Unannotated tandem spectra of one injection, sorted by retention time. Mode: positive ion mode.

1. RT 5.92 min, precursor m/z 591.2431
MAJOR [> 25 %]	266.0945 308.1408 456.2126 457.2155
MODERATE [5–25 %]	267.0989 292.1097 309.1441 310.1555 378.1447 396.1554 414.1655 438.2016 482.1907
MINOR [≤ 5 %]	483.1935

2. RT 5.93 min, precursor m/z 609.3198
MAJOR [> 25 %]	180.0997 303.1665
MODERATE [5–25 %]	181.1022 304.1698
MINOR [≤ 5 %]	124.0736 164.0697 182.0779 287.1351 301.1508 317.1459 324.1368 347.1551 482.2220 484.2371

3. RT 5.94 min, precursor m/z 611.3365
MAJOR [> 25 %]	180.1000
MODERATE [5–25 %]	181.1031 303.1665 304.1700
MINOR [≤ 5 %]	124.0745 164.0682 168.1011 182.0783 182.1015 287.1407 305.1808 470.2595 486.2546 611.3331

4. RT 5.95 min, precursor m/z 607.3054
MAJOR [> 25 %]	180.0998 303.1664
MODERATE [5–25 %]	181.1028 182.0780 304.1688 317.1446 482.2209
MINOR [≤ 5 %]	124.0752 133.0835 168.0975 305.1812 315.1281 456.2128 483.2238

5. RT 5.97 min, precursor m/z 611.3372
MAJOR [> 25 %]	180.0998
MODERATE [5–25 %]	124.0740 181.1029 303.1660 305.1819
MINOR [≤ 5 %]	120.0784 133.0847 138.0904 304.1705 317.1468 345.1761 484.2364 486.2503 611.3304

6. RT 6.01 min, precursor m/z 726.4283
MAJOR [> 25 %]	133.0848 156.0864 166.0857 180.0989 238.1063 293.1194 410.2042 466.1981 467.2055 563.2537 611.3342 724.3531
MODERATE [5–25 %]	723.3588 724.4170

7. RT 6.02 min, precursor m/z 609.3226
MAJOR [> 25 %]	180.1004 303.1670
MODERATE [5–25 %]	124.0744 181.1029 182.0791 304.1701 484.2381
MINOR [≤ 5 %]	164.0689 232.0944 287.1364 317.1468 482.2239 485.2418 486.2518

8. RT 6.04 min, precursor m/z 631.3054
MAJOR [> 25 %]	180.0984 329.1447 331.1608
MODERATE [5–25 %]	129.1022 133.0859 150.0895 202.0828 204.0611 320.1487 327.1273 344.1503 345.1429 469.2294 631.3114

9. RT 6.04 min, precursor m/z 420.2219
MAJOR [> 25 %]	295.1413
MODERATE [5–25 %]	110.0699 126.0895 152.0723 157.0990 168.0994 180.1013 220.0959 236.1333 253.1150 295.2359 296.1439 343.1554 420.2196

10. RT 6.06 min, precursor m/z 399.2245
MAJOR [> 25 %]	168.1001
MODERATE [5–25 %]	107.0483 108.0798 150.0905 169.1030 214.1188 233.1609 274.1422 275.1725 293.1823
MINOR [≤ 5 %]	126.0890 166.0834 180.1008 272.1248

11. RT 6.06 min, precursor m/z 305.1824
MAJOR [> 25 %]	180.0997
MODERATE [5–25 %]	108.0774 120.0806 121.0868 126.0889 134.0949 136.0729 138.0896 164.0686 166.0858 181.1017 182.0774 272.0897 291.1627

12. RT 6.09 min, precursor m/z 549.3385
MAJOR [> 25 %]	299.1719 300.1795 301.1839 549.3390
MODERATE [5–25 %]	424.2557 425.2622 426.2679
MINOR [≤ 5 %]	126.0897 180.1001 227.1540 285.1560 302.1876 427.2747 547.3346

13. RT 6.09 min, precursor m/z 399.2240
MAJOR [> 25 %]	107.0482 150.0896 168.1001
MODERATE [5–25 %]	108.0795 126.0915 166.0853 169.1054 200.1263 214.1184 233.1590 272.1232 274.1405 275.1737 293.1822

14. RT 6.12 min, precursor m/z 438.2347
MAJOR [> 25 %]	144.0432 255.1460
MODERATE [5–25 %]	130.0632 145.0467 150.0892 168.0985 180.0986 185.1061 199.1228 256.1493
MINOR [≤ 5 %]	166.0847 181.1037 227.1507 271.1451

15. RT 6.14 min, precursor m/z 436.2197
MAJOR [> 25 %]	144.0427
MODERATE [5–25 %]	130.0636 145.0460 207.0897 207.1123 255.1462
MINOR [≤ 5 %]	116.0489 150.0898 180.0954 185.1021 236.1004 256.1502 275.1728 293.1807

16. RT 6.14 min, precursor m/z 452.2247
MAJOR [> 25 %]	207.0898 235.0945 291.1464
MODERATE [5–25 %]	178.0760 180.0790 190.0631 206.0811 208.0916 236.0979 292.1487
MINOR [≤ 5 %]	153.0679 191.0682 192.0714 194.0946

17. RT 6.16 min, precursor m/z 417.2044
MAJOR [> 25 %]	232.0970 292.1190
MODERATE [5–25 %]	126.0922 204.1021 218.0825 219.0897 220.0977 233.1004 246.1176 264.1273 274.1081 293.1235 295.1466 417.2024

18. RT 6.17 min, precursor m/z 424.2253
MAJOR [> 25 %]	107.0867 119.0856 123.0457 166.0864 169.1042 183.1132 199.1485 211.1438 269.1225 291.1495 296.1470 363.1452 387.2528 420.1915

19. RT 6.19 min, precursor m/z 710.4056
MAJOR [> 25 %]	343.1719 585.3181 586.3221
MODERATE [5–25 %]	180.1049 331.1724 344.1757 404.2243 456.2564 460.2320 466.2405 468.2602 587.3262 595.3566 710.4040

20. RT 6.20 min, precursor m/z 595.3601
MAJOR [> 25 %]	133.0883 180.1040 344.1792 345.1865 467.2469 468.2532 470.2729 471.2784 593.3504 595.3612
MODERATE [5–25 %]	126.0929 301.1591 346.1864 469.2602

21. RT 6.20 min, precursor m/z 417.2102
MAJOR [> 25 %]	232.1017 292.1236 295.1494 302.1453
MODERATE [5–25 %]	126.0937 130.0677 132.0139 133.1038 180.1069 220.1048 221.1082 274.1158 293.1236 417.2123

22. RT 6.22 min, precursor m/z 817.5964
MAJOR [> 25 %]	355.2686 373.2793
MODERATE [5–25 %]	180.1045 337.2582 356.2713 374.2821 391.2900 595.3558
MINOR [≤ 5 %]	245.1548 247.1736 338.2649 353.2538 357.2801 466.2086

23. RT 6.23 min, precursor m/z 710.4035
MAJOR [> 25 %]	180.1045 343.1708 344.1757 468.2565 583.3038 585.3165 586.3167 708.3851 710.4014
MODERATE [5–25 %]	331.1703 456.2534 584.3044 593.3411 595.3590

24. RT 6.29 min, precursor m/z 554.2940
MAJOR [> 25 %]	101.0589 194.0949 221.1068 237.1115 337.1637
MODERATE [5–25 %]	192.0820 195.0952 207.0900 235.0954 238.1134 291.1474 309.1578 338.1657 536.2800

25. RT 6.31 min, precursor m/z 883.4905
MAJOR [> 25 %]	466.2304 468.2469 591.3150 592.3156 593.3273 758.4075 883.4904
MODERATE [5–25 %]	180.1003 303.1683 343.1624 594.3293 759.4119 760.4213 881.4725

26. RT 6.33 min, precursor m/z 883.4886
MAJOR [> 25 %]	180.0994 343.1622 468.2462 591.3143 593.3273 594.3315 883.4872
MODERATE [5–25 %]	466.2294 469.2453 592.3155 633.3224 758.4042 759.4102 760.4178

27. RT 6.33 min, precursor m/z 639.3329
MAJOR [> 25 %]	180.1001 347.1566
MODERATE [5–25 %]	168.0659 181.1034 348.1593 470.2594 471.2628
MINOR [≤ 5 %]	126.0906 133.0851 166.0846 177.1084 207.0856 305.1837 345.1746

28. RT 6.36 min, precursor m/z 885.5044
MAJOR [> 25 %]	343.1635 468.2458 593.3273 883.4868 885.5064
MODERATE [5–25 %]	180.1006 466.2280 469.2487 591.3129 592.3161 594.3314 758.4072 760.4230 761.4249

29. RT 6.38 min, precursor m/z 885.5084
MAJOR [> 25 %]	468.2478 593.3308 885.5081
MODERATE [5–25 %]	180.1007 343.1635 456.2484 466.2277 469.2542 581.3326 591.3152 594.3342 760.4249 761.4283 883.4913

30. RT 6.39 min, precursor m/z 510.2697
MAJOR [> 25 %]	237.1117 293.1399 294.1417
MODERATE [5–25 %]	161.1288 192.0819 193.0905 194.0946 206.0786 210.0894 221.1054 222.1107 238.1157
MINOR [≤ 5 %]	179.0868 180.0992

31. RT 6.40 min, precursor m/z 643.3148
MAJOR [> 25 %]	133.0856 150.0903 180.1010 275.1752 375.1362 500.2187
MODERATE [5–25 %]	102.0676 144.0763 177.1119 210.0561 335.1408 376.1403 501.2243 643.3130

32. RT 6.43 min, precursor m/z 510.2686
MAJOR [> 25 %]	221.1065 293.1391
MODERATE [5–25 %]	192.0818 194.0950 237.1122 265.1323 294.1415
MINOR [≤ 5 %]	165.0687 179.0853 193.0872 195.0982 210.0898 222.1096 238.1143

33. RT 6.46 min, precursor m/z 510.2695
MAJOR [> 25 %]	293.1382
MODERATE [5–25 %]	192.0802 194.0951 210.0906 221.1066 237.1122 294.1421
MINOR [≤ 5 %]	168.1006 180.0953 193.0886 222.1106 238.1158 265.1324 295.1418

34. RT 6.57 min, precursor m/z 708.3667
MAJOR [> 25 %]	343.1592 344.1669 455.1722 466.2261 470.2587 580.2581 581.2582 583.2825 584.2886 593.3248 595.3379 705.3370 706.3452 708.3648

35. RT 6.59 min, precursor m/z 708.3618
MAJOR [> 25 %]	470.2540 580.2545 581.2577 583.2788 584.2844 593.3193 595.3371 705.3361 708.3605
MODERATE [5–25 %]	180.0971 344.1678 466.2233 596.3392 706.3415

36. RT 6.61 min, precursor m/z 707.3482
MAJOR [> 25 %]	582.2659 707.3492
MODERATE [5–25 %]	290.0957 439.1740 456.1788 457.1862 470.2534 522.2479 564.2570 580.2516 581.2550 583.2718 595.3334 705.3318

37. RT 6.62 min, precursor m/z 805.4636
MAJOR [> 25 %]	102.0656 124.0770 133.0822 148.1092 168.1029 177.1089 180.0973 188.0997 209.1229 305.1773 388.2150 513.2950 514.2953
MODERATE [5–25 %]	144.0736

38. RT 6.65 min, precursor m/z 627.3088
MAJOR [> 25 %]	102.0660 133.0831 150.0878 180.0994 210.0539 275.1692 293.1798 335.1345
MODERATE [5–25 %]	126.0895 166.0649 168.0464 168.0995 177.1074 336.1395

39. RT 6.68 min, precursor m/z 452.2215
MAJOR [> 25 %]	207.0880 223.0827 224.0809 251.0868 307.1404
MODERATE [5–25 %]	157.0972 168.0817 196.0715 208.0668 210.0863 222.0760 235.0932 308.1385 327.1290

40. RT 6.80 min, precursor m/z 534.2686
MAJOR [> 25 %]	102.0669 180.1011 196.0845 207.0922 235.0972 261.1429 291.1484 306.1673 532.2437
MODERATE [5–25 %]	161.1292 181.1053 192.0811 208.0925 399.3237

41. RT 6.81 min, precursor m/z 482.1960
MAJOR [> 25 %]	197.1515 292.0800 322.1199 422.1743 482.1958
MODERATE [5–25 %]	145.1009 153.0677 191.1097 255.1376 291.1538 306.1254 307.0945 318.0899 378.1437

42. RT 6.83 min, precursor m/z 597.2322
MAJOR [> 25 %]	470.2590 597.2316
MODERATE [5–25 %]	133.0853 180.1002 250.1006 345.1793 440.2193 441.2252 471.2659 488.1776 489.1438 527.1595 535.2321 595.3434

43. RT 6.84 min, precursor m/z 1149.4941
MAJOR [> 25 %]	440.2202 441.2231 575.2515 576.2542
MODERATE [5–25 %]	466.1980 577.2567
MINOR [≤ 5 %]	292.1481 422.2091 423.2121 442.2261 448.1870 467.2011

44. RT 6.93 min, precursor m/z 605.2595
MAJOR [> 25 %]	292.1456 440.2177 441.2213 466.1956
MODERATE [5–25 %]	146.0935 250.0990 251.1030 276.1145 293.1479 362.1509 380.1602 422.2072 442.2231 467.2004

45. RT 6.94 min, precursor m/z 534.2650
MAJOR [> 25 %]	99.0445 126.0899 133.0834 168.0992 207.0891 235.0915 261.1446 291.1453 295.1435 297.1631 306.1658 411.2170 447.2302 483.2466

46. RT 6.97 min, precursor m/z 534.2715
MAJOR [> 25 %]	102.0710 133.0848 166.0854 235.0978 261.1476 291.1539 297.1649 354.1508 355.1524 396.1953 397.1986 398.2087 429.2335 465.2486

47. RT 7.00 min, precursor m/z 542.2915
MAJOR [> 25 %]	162.1134
MODERATE [5–25 %]	163.1158 207.0924 208.0972 209.1054 210.1099 221.1066 236.1272 320.1594 338.1700 339.1744 381.1854 409.2437 483.2182

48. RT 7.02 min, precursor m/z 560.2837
MAJOR [> 25 %]	402.2141 430.2198 431.2232 560.2845
MODERATE [5–25 %]	207.0909 208.0760 285.1358 286.1406 309.1585 403.2172 432.2247 433.2263 460.2316 461.2300

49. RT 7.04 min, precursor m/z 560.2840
MAJOR [> 25 %]	402.2137 430.2191 431.2234 560.2830
MODERATE [5–25 %]	285.1342 286.1376 309.1599 348.1638 403.2172 404.2242 415.1959 432.2254 460.2303 476.2233

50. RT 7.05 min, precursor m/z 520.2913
MAJOR [> 25 %]	117.0732 130.0646 131.0831 133.0887 135.1181 145.0989 147.1189 149.1317 207.0914 229.1612 278.1436 388.1381 412.2589 517.3136

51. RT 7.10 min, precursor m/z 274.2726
MAJOR [> 25 %]	274.2713
MODERATE [5–25 %]	107.0817 108.0837 123.0774 124.9856 133.0976 149.1359 174.0675 179.0327 211.0260 212.2356 230.2461 256.2598 257.2627

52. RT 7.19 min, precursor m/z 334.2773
MAJOR [> 25 %]	334.2759
MODERATE [5–25 %]	116.9518 145.1045 168.0227 183.0507 183.1249 186.1120 201.0659 202.0637 203.1165 206.0515 242.0505 249.0576 328.0777

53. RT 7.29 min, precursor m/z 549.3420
MAJOR [> 25 %]	180.1012 257.1642
MODERATE [5–25 %]	134.0961 181.1050 258.1677
MINOR [≤ 5 %]	124.0757 132.0796 138.0909 150.0917 237.1135 245.1633 305.1823 424.2584 425.2607

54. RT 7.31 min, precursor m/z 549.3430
MAJOR [> 25 %]	180.1021 257.1640
MODERATE [5–25 %]	132.0820 134.0961 181.1040 258.1679 547.3499
MINOR [≤ 5 %]	121.0875 126.0921 133.0882 135.0990 299.1720 305.1848 424.2560

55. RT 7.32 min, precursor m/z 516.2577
MAJOR [> 25 %]	285.1359 358.1888 386.1944 387.1975 516.2578
MODERATE [5–25 %]	221.1075 265.1331 286.1385 320.1434 332.1455 343.1750 379.2172 415.1976 416.2030

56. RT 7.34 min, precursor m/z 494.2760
MAJOR [> 25 %]	192.0800 210.0910 221.1073 235.1219 247.1219 265.1322 293.1394 364.2127 365.2152
MODERATE [5–25 %]	206.0845 209.1069 222.1094 264.1254 294.1411

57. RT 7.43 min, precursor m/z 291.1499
MAJOR [> 25 %]	152.0613 153.0699 165.0712 180.0809 192.0819 193.0876 194.0952 208.0763 209.1086 210.0916 291.1497
MODERATE [5–25 %]	181.0666 190.0647 235.0845

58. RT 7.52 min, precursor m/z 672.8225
MAJOR [> 25 %]	207.0914 235.0970 291.1485 306.1715 492.1907
MODERATE [5–25 %]	236.0985 292.1512 352.1761 362.2225 364.1337 418.2226 449.1744 474.1791 493.1946

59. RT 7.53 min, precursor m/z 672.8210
MAJOR [> 25 %]	207.0917 235.0974 291.1484 306.1712 492.1913
MODERATE [5–25 %]	180.0811 208.0940 236.1001 292.1520 349.1226 364.1335 392.1362 474.1798 493.1920

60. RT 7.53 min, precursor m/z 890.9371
MAJOR [> 25 %]	458.2180
MODERATE [5–25 %]	300.1474 328.1537 430.2104 459.2197
MINOR [≤ 5 %]	179.0855 207.0917 235.0980 291.1485 301.1497 306.1707 329.1553 401.1959 431.2134

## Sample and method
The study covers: Homo sapiens, Rattus norvegicus
MS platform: maXis
Preparation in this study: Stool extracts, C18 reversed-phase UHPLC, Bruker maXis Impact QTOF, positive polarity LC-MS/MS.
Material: stool
Method: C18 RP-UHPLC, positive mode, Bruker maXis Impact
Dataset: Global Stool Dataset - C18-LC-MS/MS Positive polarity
